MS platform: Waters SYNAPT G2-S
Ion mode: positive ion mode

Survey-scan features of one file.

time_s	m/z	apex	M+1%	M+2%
107	154.097	1.1e3	-	-
107	178.133	6.2e2	-	-
107	223.169	4.5e2	-	-
108	141.103	1.1e3	-	-
108	143.082	5.7e2	-	-
108	235.131	5.2e2	-	-
108	371.166	4.2e2	-	-
109	124.051	1.3e3	-	-
109	211.144	5.8e2	-	-
109	175.149	5.7e2	-	-
109	487.059	3.8e2	-	-
110	213.123	1.6e3	-	-
110	298.201	1.5e3	18	-
110	258.108	1.4e3	-	-
110	226.082	1.4e3	-	-
110	151.075	1.1e3	-	-
110	184.133	1.1e3	-	-
110	163.042	6.9e2	-	-
110	471.089	6.9e2	-	-
110	441.114	6.5e2	-	-
110	457.088	6.2e2	-	-
110	326.037	4.9e2	-	-
110	211.107	4.8e2	-	-
111	372.237	1.3e3	-	-
111	269.075	9.7e2	-	-
111	216.101	9.4e2	-	-
111	253.156	7.8e2	-	-
111	208.072	7.4e2	-	-
111	120.044	6.6e2	-	-
111	197.092	5.9e2	-	-
111	210.111	5.0e2	-	-
111	184.108	4.6e2	-	-
111	283.166	4.5e2	-	-
111	115.053	4.5e2	-	-
112	162.055	1.6e3	-	-
112	148.076	1.5e3	-	-
112	150.054	1.1e3	-	-
112	208.067	1.1e3	-	-
112	212.091	1.0e3	-	-
112	275.109	9.3e2	-	-
112	154.072	8.6e2	-	-
112	255.065	7.9e2	-	-
112	240.122	6.9e2	-	-
112	229.118	6.9e2	-	-
112	188.091	6.2e2	-	-
112	127.072	6.1e2	-	-
112	206.118	6.0e2	-	-
112	259.078	5.4e2	-	-
112	238.106	5.3e2	-	-
112	319.127	5.3e2	-	-
112	203.109	4.6e2	-	-
112	238.093	4.2e2	-	-
112	193.122	4.2e2	-	-
112	192.086	3.9e2	-	-
112	169.097	3.9e2	-	-
112	214.107	3.8e2	-	-
112	146.096	3.8e2	-	-
113	170.092	1.8e3	-	-
113	190.122	1.2e3	-	-
113	209.128	1.1e3	-	-
113	190.062	1.0e3	-	-
113	100.076	8.6e2	-	-
113	299.159	8.1e2	-	-
113	179.070	7.4e2	-	-
113	187.123	7.2e2	-	-
113	168.066	7.1e2	-	-
113	310.145	6.9e2	-	-
113	376.055	6.5e2	-	-
113	167.056	5.7e2	-	-
113	197.129	5.3e2	-	-
113	116.049	5.2e2	-	-
113	121.040	5.2e2	-	-
113	161.071	5.1e2	-	-
113	152.037	5.1e2	-	-
113	181.072	4.9e2	-	-
113	158.060	4.8e2	-	-
113	239.105	4.7e2	-	-
113	126.078	4.7e2	-	-
113	272.096	4.6e2	-	-
113	114.091	4.3e2	-	-
113	206.080	4.3e2	-	-
113	170.117	4.0e2	-	-
113	142.097	4.0e2	-	-
115	172.039	1.6e3	-	-
115	215.102	1.4e3	-	-
115	198.043	1.2e3	-	-
115	209.093	9.9e2	-	-
115	350.123	9.7e2	-	-
115	148.112	7.8e2	-	-
115	283.110	5.9e2	-	-
115	252.123	5.6e2	-	-
115	110.035	4.8e2	-	-
115	275.090	4.5e2	-	-
115	260.185	4.4e2	-	-
115	228.123	4.1e2	-	-
116	279.133	2.2e3	21	-
116	134.096	1.3e3	-	-
116	374.252	1.3e3	32	-
116	251.138	1.2e3	-	-
116	301.211	1.1e3	-	-
116	216.122	1.0e3	-	-
116	122.024	9.8e2	-	-
116	364.023	7.6e2	-	-
116	231.142	7.0e2	-	-
116	246.170	6.0e2	-	-
116	238.149	5.8e2	-	-
116	145.028	5.6e2	-	-
116	310.163	5.1e2	-	-
116	328.211	5.0e2	-	-
116	267.135	4.8e2	-	-
116	147.056	4.8e2	-	-
116	240.159	4.7e2	-	-
116	187.109	4.6e2	-	-
116	256.117	4.2e2	-	-
116	185.092	4.2e2	-	-
116	191.106	4.1e2	-	-
116	194.117	3.9e2	-	-
116	180.033	3.9e2	-	-
117	121.065	2.0e3	-	-
117	239.139	1.6e3	-	-
117	231.139	1.3e3	-	-
117	219.113	1.1e3	-	-
117	182.081	9.3e2	-	-
117	196.998	8.0e2	-	-
117	135.080	7.2e2	-	-
117	245.094	6.1e2	-	-
117	135.117	5.1e2	-	-
117	153.128	4.6e2	-	-
117	302.196	4.5e2	-	-
117	326.196	4.5e2	-	-
117	147.117	4.5e2	-	-
117	286.200	4.1e2	-	-
117	151.061	4.0e2	-	-
118	115.087	1.8e3	-	-
118	301.139	1.3e3	-	-
118	194.081	8.2e2	-	-
118	246.133	7.8e2	-	-
118	298.114	5.7e2	-	-
118	109.101	5.6e2	-	-
118	158.095	5.1e2	-	-
118	223.108	4.9e2	-	-
118	165.055	4.7e2	-	-
118	131.086	4.4e2	-	-
118	250.143	4.3e2	-	-
118	230.101	4.1e2	-	-
119	181.086	1.6e3	-	-
119	257.030	1.4e3	-	-
119	178.024	1.1e3	-	-
119	191.118	9.3e2	-	-
119	314.091	5.8e2	-	-
119	174.055	5.7e2	-	-
119	330.227	4.1e2	-	-
120	204.086	1.9e3	-	-
120	230.138	1.4e3	-	-
120	186.075	1.3e3	23	-
120	202.107	1.1e3	-	-
120	128.071	9.4e2	-	-
120	172.097	9.0e2	-	-
120	156.066	7.4e2	-	-
120	212.127	6.6e2	-	-
120	222.097	6.4e2	-	-
120	238.144	6.2e2	-	-
120	245.150	5.7e2	-	-
120	235.107	5.5e2	-	-
120	685.200	5.2e2	-	-
120	324.155	4.6e2	-	-
120	277.117	3.9e2	-	-
120	144.139	3.9e2	-	-
121	271.092	1.7e3	-	-
121	283.128	1.3e3	-	-
121	152.057	1.2e3	-	-
121	191.081	1.1e3	-	-
121	218.138	1.0e3	-	-
121	200.091	9.6e2	-	-
121	186.058	9.0e2	-	-
121	160.042	8.5e2	-	-
121	257.046	8.5e2	-	-
121	266.138	7.5e2	-	-
121	159.019	7.4e2	-	-
121	712.200	7.2e2	50	-
121	151.087	6.7e2	-	-
121	161.107	6.4e2	-	-
121	318.097	6.0e2	-	-
121	229.155	5.7e2	-	-
121	368.168	5.6e2	-	-
121	223.144	5.1e2	-	-
121	242.101	4.9e2	-	-
121	164.057	4.8e2	-	-
121	125.096	4.8e2	-	-
121	181.122	4.7e2	-	-
121	261.122	4.3e2	-	-
121	686.198	4.2e2	-	-
121	220.097	4.2e2	-	-
121	163.086	4.0e2	-	-
121	194.101	3.9e2	-	-
122	227.139	2.1e3	-	-
122	152.071	1.2e3	-	-
122	205.096	1.0e3	-	-
122	165.102	8.4e2	-	-
122	113.024	7.7e2	-	-
122	146.081	7.1e2	-	-
122	138.091	6.2e2	-	-
122	309.144	5.2e2	-	-
122	174.091	5.1e2	-	-
122	296.160	4.2e2	-	-
122	140.070	4.1e2	-	-
123	633.181	2.3e3	22	-
123	178.089	1.6e3	-	-
123	175.123	1.5e3	18	-
123	799.736	1.2e3	78	-
123	791.222	1.2e3	50	-
123	204.068	8.8e2	-	-
123	758.222	6.3e2	-	-
123	219.140	5.9e2	-	-
123	134.060	5.8e2	-	-
123	416.262	5.5e2	-	-
123	240.101	5.3e2	-	-
123	368.169	4.4e2	-	-
123	164.107	4.3e2	-	-
123	132.083	4.1e2	-	-
123	232.154	4.1e2	-	-
123	553.292	4.0e2	-	-
123	251.102	3.9e2	-	-
124	166.086	1.9e3	19	-
124	186.112	1.3e3	-	-
124	140.107	7.6e2	-	-
124	400.268	5.5e2	-	-
124	233.128	5.3e2	-	-
124	190.143	4.9e2	-	-
125	237.123	1.7e3	-	-
125	133.032	1.2e3	-	-
125	129.102	8.0e2	-	-
125	633.680	4.1e2	121	-
125	149.133	3.8e2	-	-
126	255.133	9.8e2	-	-
126	234.148	9.4e2	-	-
126	641.694	9.1e2	-	-
126	136.076	8.3e2	-	-
126	231.113	5.3e2	-	-
126	493.165	4.5e2	-	-
126	833.238	3.9e2	70	-
127	252.159	2.1e3	-	-
127	192.102	1.5e3	-	-
127	729.228	1.4e3	59	-
127	720.715	1.3e3	58	-
127	208.096	8.3e2	-	-
127	122.060	6.8e2	-	-
127	759.220	6.1e2	-	-
127	391.019	5.3e2	-	-
127	476.140	4.2e2	-	-
128	180.102	1.9e3	17	-
128	355.041	1.3e3	-	-
128	116.046	1.1e3	-	-
128	808.747	1.0e3	61	-
128	800.230	6.9e2	62	-
128	163.060	4.1e2	-	-
129	650.207	2.2e3	23	-
129	729.720	6.0e2	55	-
129	168.033	5.3e2	-	-
129	145.049	5.3e2	-	-
129	209.117	4.6e2	-	-
129	259.094	3.9e2	-	-
131	109.065	6.2e2	-	-
131	283.131	4.7e2	-	-
131	259.099	4.0e2	-	-
131	154.087	3.9e2	-	-
132	180.065	1.7e3	-	-
132	808.249	1.5e3	-	-
132	184.097	6.0e2	-	-
132	179.083	5.0e2	-	-
132	462.266	4.3e2	-	-
133	182.048	5.0e2	-	-
133	834.752	4.4e2	61	-
133	755.728	4.2e2	-	-
133	549.059	4.1e2	-	-
134	181.033	4.6e2	-	-
134	835.243	4.1e2	65	-
135	233.092	1.4e3	-	-
135	387.123	7.9e2	-	-
135	111.092	3.8e2	-	-
136	126.022	1.8e3	-	-
137	282.133	6.0e2	-	-
138	378.148	1.3e3	-	-
138	125.071	6.2e2	-	-
138	834.239	4.3e2	-	-
139	135.055	1.7e3	-	-
139	182.050	5.4e2	-	-
139	106.029	5.2e2	-	-
139	154.097	4.9e2	-	-
139	100.112	3.8e2	-	-
140	181.061	1.2e3	-	-
140	344.041	5.6e2	-	-
140	685.200	5.1e2	-	-
140	179.071	3.9e2	-	-
141	118.123	1.9e3	-	-
141	710.065	5.1e2	-	-
141	527.552	3.8e2	-	-
142	389.056	8.1e2	-	-
142	207.113	4.7e2	-	-
144	442.058	1.3e3	-	-
144	503.048	1.1e3	-	-
144	337.050	4.6e2	-	-
144	791.570	4.4e2	60	-
144	218.138	4.3e2	-	-
144	175.071	3.9e2	-	-
145	179.040	1.5e3	-	-
145	660.060	5.3e2	-	-
145	741.561	5.1e2	-	-
145	794.566	5.0e2	-	-
145	420.547	4.3e2	-	-
145	365.550	4.3e2	-	-
146	714.062	1.3e3	-	-
146	498.055	9.2e2	-	-
146	817.075	7.8e2	46	-
146	419.550	7.8e2	-	-
146	742.563	4.8e2	-	-
146	514.534	4.6e2	-	-
147	393.049	2.3e3	-	-
147	445.052	1.9e3	-	-
147	177.043	1.5e3	-	-
147	712.064	1.4e3	-	-
147	711.067	1.1e3	-	-
147	793.569	5.6e2	-	-
147	310.549	4.8e2	-	-
147	795.568	4.4e2	-	-
147	641.727	4.2e2	-	-
147	820.401	3.9e2	-	-
148	606.059	2.0e3	-	-
148	607.058	1.8e3	-	-
148	472.553	1.6e3	-	-
148	553.056	1.6e3	-	-
148	554.055	1.4e3	53	39
148	473.551	1.3e3	-	-
148	450.046	1.3e3	-	-
148	715.061	1.3e3	-	-
148	716.060	1.0e3	48	-
148	604.062	8.2e2	-	-
148	311.548	6.0e2	-	-
148	819.733	5.1e2	-	-
148	740.563	5.1e2	-	-
148	398.252	5.0e2	-	-
148	475.548	4.9e2	-	-
148	709.070	4.8e2	-	-
148	526.554	4.7e2	-	-
148	766.069	4.7e2	-	-
148	818.403	4.4e2	-	-
148	313.544	4.2e2	-	-
148	505.046	3.8e2	-	-
149	713.063	1.6e3	-	-
149	342.043	1.5e3	-	-
149	471.555	1.5e3	-	-
149	819.069	1.0e3	27	91
149	470.557	9.5e2	-	-
149	603.065	8.4e2	-	-
149	495.060	8.0e2	37	-
149	418.552	7.1e2	-	-
149	443.057	5.8e2	-	-
149	525.556	5.8e2	-	-
149	181.037	5.2e2	-	-
149	578.560	5.2e2	-	-
150	605.061	1.9e3	-	-
150	552.058	1.6e3	-	-
150	608.056	1.4e3	62	-
150	395.047	1.2e3	-	-
150	287.043	9.1e2	-	-
150	339.047	9.0e2	-	-
150	551.059	8.1e2	-	-
150	283.049	7.0e2	-	-
150	550.060	6.2e2	-	-
150	312.546	6.2e2	-	-
150	341.044	4.1e2	-	-
150	710.075	4.1e2	-	-
150	218.103	3.8e2	-	-
151	285.047	1.4e3	-	-
151	474.551	9.8e2	-	-
151	739.564	5.8e2	-	-
151	417.552	5.1e2	-	-
151	449.046	4.7e2	-	-
152	821.075	5.9e2	-	-
152	279.091	4.0e2	-	-
153	226.143	5.0e2	-	-
153	171.085	3.9e2	-	-
154	187.123	1.2e3	-	-
154	153.040	9.9e2	-	-
154	192.065	6.4e2	-	-
154	114.055	6.4e2	-	-
154	164.070	6.1e2	-	-
154	254.102	5.6e2	-	-
154	281.080	4.5e2	-	-
156	190.122	2.1e3	-	-
156	179.070	1.6e3	-	-
156	137.060	1.4e3	-	-
156	147.044	1.3e3	-	-
156	182.047	1.2e3	-	-
156	196.096	1.1e3	-	-
156	145.029	9.4e2	-	-
156	175.148	8.8e2	-	-
156	184.042	8.7e2	-	-
156	164.037	8.1e2	-	-
156	173.132	6.3e2	-	-
